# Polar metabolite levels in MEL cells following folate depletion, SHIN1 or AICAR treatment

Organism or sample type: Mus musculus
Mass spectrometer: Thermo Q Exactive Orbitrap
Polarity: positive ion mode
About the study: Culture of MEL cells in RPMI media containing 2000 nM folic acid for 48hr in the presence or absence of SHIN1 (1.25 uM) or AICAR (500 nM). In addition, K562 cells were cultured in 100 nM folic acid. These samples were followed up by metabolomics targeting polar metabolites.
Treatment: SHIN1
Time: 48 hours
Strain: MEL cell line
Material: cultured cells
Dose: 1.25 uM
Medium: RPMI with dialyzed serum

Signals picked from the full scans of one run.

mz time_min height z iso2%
368.119 2.25 2.6e5 - -
462.124 2.25 2.4e5 - -
339.155 2.25 2.3e5 - -
395.130 2.25 2.3e5 - -
287.124 2.25 2.2e5 - -
439.125 2.25 2.2e5 - -
329.098 2.25 2.1e5 - -
378.103 2.25 6.3e5 - -
440.121 2.25 5.8e5 - -
413.141 2.25 5.1e5 - -
416.083 2.25 4.1e5 - -
424.157 2.25 4.1e5 - -
303.082 2.25 3.4e5 - -
534.313 2.25 3.3e5 - -
367.099 2.25 2.8e5 - -
276.072 2.27 1.7e6 1 -
253.103 2.27 1.6e6 - -
169.061 2.27 1.6e6 - -
315.119 2.27 1.6e6 1 -
224.056 2.27 1.6e6 - -
215.055 2.27 1.6e6 - -
180.102 2.27 1.5e6 - -
212.056 2.27 1.5e6 - -
273.108 2.27 1.5e6 - -
197.045 2.27 1.4e6 - -
528.181 2.27 1.4e6 1 -
266.124 2.27 1.4e6 - -
216.087 2.27 1.3e6 - -
204.087 2.27 1.3e6 - -
272.124 2.27 1.0e6 - -
300.071 2.27 1.0e6 - -
402.233 2.27 8.3e5 - -
446.260 2.27 8.1e5 - -
423.130 2.27 7.2e5 - -
429.081 2.27 7.1e5 - -
283.093 2.27 6.3e5 - -
490.287 2.27 6.3e5 - -
276.108 2.27 5.7e5 - -
227.103 2.27 5.7e5 - -
287.088 2.27 5.6e5 - -
245.113 2.27 5.5e5 - -
256.045 2.27 5.4e5 - -
350.109 2.27 5.3e5 - -
842.663 2.27 5.2e5 - -
353.117 2.27 5.2e5 - -
478.118 2.27 4.9e5 - -
246.207 2.27 4.8e5 - -
286.092 2.27 4.7e5 - -
223.081 2.27 4.6e5 - -
231.098 2.27 4.5e5 - -
389.120 2.27 4.5e5 - -
319.114 2.27 4.3e5 - -
241.082 2.27 4.1e5 - -
254.077 2.27 4.0e5 - -
247.637 2.27 3.8e5 - -
296.075 2.27 3.8e5 - -
304.067 2.27 3.8e5 - -
362.109 2.27 3.3e5 - -
365.119 2.27 3.3e5 - -
271.151 2.27 3.3e5 - -
261.080 2.27 3.2e5 - -
294.119 2.27 3.2e5 - -
263.088 2.27 3.1e5 - -
352.124 2.27 3.1e5 - -
263.124 2.27 3.0e5 - -
317.098 2.27 3.0e5 - -
406.099 2.27 3.0e5 - -
345.129 2.27 3.0e5 - -
305.087 2.27 2.9e5 - -
284.097 2.27 2.9e5 - -
275.088 2.27 2.8e5 - -
295.045 2.27 2.8e5 - -
278.124 2.27 2.7e5 - -
346.077 2.27 2.6e5 - -
327.082 2.27 2.6e5 - -
290.105 2.27 2.6e5 - -
345.093 2.27 2.5e5 - -
480.136 2.27 2.5e5 - -
328.066 2.27 2.5e5 - -
213.087 2.30 1.5e6 - -
134.081 2.30 9.0e5 - -
196.097 2.30 7.2e5 - -
342.066 2.30 5.3e5 - -
400.086 2.30 2.9e5 - -
420.114 2.30 2.4e5 - -
347.104 2.30 2.2e5 - -
287.233 2.30 2.2e5 - -
413.120 2.30 2.1e5 - -
361.088 2.30 2.0e5 - -
266.087 2.30 1.9e5 - -
463.106 2.32 1.0e6 - -
799.670 2.32 7.3e5 - -
188.064 2.32 6.8e5 - -
245.063 2.32 6.7e5 - -
157.050 2.32 6.4e5 - -
649.633 2.32 5.8e5 - -
237.061 2.32 2.3e5 - -
261.122 2.32 2.3e5 - -
269.064 2.32 2.3e5 - -
341.070 2.32 2.0e5 - -
342.130 2.32 1.8e5 - -
115.039 2.34 1.6e6 - -
211.072 2.34 8.3e5 - -
212.128 2.34 5.6e5 - -
171.149 2.34 5.0e5 - -
136.062 2.34 4.6e5 - -
810.683 2.34 3.8e5 - -
358.207 2.34 3.6e5 - -
837.618 2.34 2.3e5 - -
359.109 2.34 1.9e5 - -
333.093 2.37 7.0e5 - -
186.059 2.37 3.0e5 - -
287.075 2.37 2.2e5 - -
354.066 2.37 1.8e5 - -
648.630 2.39 1.4e6 - -
100.076 2.39 5.1e5 - -
147.065 2.39 4.1e5 - -
766.574 2.39 3.2e5 - -
177.112 2.39 3.1e5 - -
284.075 2.39 2.8e5 - -
273.060 2.39 2.6e5 - -
268.079 2.39 2.6e5 - -
717.562 2.39 2.4e5 - -
215.075 2.39 2.3e5 - -
252.144 2.39 2.1e5 - -
466.137 2.40 9.4e5 1 -
331.077 2.40 3.3e5 - -
348.104 2.40 2.5e5 - -
465.140 2.40 2.3e5 - -
262.092 2.42 1.6e6 - -
775.640 2.42 1.4e6 - -
172.061 2.42 1.3e6 - -
196.061 2.42 1.2e6 - -
87.052 2.42 8.4e5 - -
212.150 2.42 8.0e5 - -
331.114 2.42 7.8e5 1 -
787.666 2.42 6.6e5 - -
217.105 2.42 5.8e5 - -
348.093 2.42 5.7e5 1 -
305.050 2.42 4.7e5 1 -
233.066 2.42 4.2e5 - -
140.034 2.42 4.1e5 - -
130.159 2.42 3.4e5 - -
690.507 2.42 2.9e5 - -
705.585 2.42 2.8e5 - -
223.081 2.42 2.6e5 - -
277.103 2.42 2.5e5 - -
740.559 2.42 1.9e5 - -
174.076 2.44 1.1e6 - -
171.029 2.44 6.7e5 - -
324.129 2.44 6.3e5 - -
146.045 2.44 5.8e5 - -
164.056 2.44 5.2e5 - -
249.040 2.44 3.1e5 - -
361.366 2.44 3.0e5 - -
172.116 2.44 2.6e5 - -
272.088 2.44 2.0e5 - -
252.098 2.44 1.8e5 - -
170.081 2.47 2.7e5 - -
255.061 2.47 5.0e5 - -
139.087 2.49 1.1e6 - -
169.134 2.49 7.9e5 - -
174.040 2.49 3.5e5 - -
303.119 2.49 3.2e5 - -
792.553 2.49 2.9e5 - -
243.069 2.49 2.8e5 - -
795.608 2.49 2.7e5 - -
838.629 2.49 2.2e5 - -
293.135 2.49 2.0e5 - -
182.093 2.51 1.6e6 - -
308.098 2.51 1.4e6 - -
109.040 2.51 1.4e6 - -
157.097 2.51 1.1e6 - -
175.072 2.51 7.3e5 - -
760.616 2.51 6.8e5 - -
167.045 2.51 5.5e5 - -
153.066 2.51 5.5e5 - -
200.092 2.51 5.4e5 - -
263.076 2.51 5.4e5 - -
174.113 2.51 4.7e5 - -
302.087 2.51 4.1e5 - -
192.051 2.51 3.9e5 - -
214.091 2.51 3.8e5 - -
630.619 2.51 3.5e5 - -
279.091 2.51 3.3e5 - -
146.053 2.51 2.9e5 - -
800.675 2.51 2.7e5 - -
422.110 2.51 2.7e5 - -
303.045 2.51 2.7e5 - -
158.154 2.51 2.6e5 - -
124.087 2.51 2.5e5 - -
273.145 2.51 2.4e5 - -
118.050 2.51 2.3e5 - -
731.578 2.51 2.0e5 - -
181.061 2.54 1.7e6 - -
148.061 2.54 1.5e6 - -
184.061 2.54 1.3e6 - -
178.087 2.54 1.1e6 - -
88.039 2.54 7.0e5 - -
257.113 2.54 6.6e5 - -
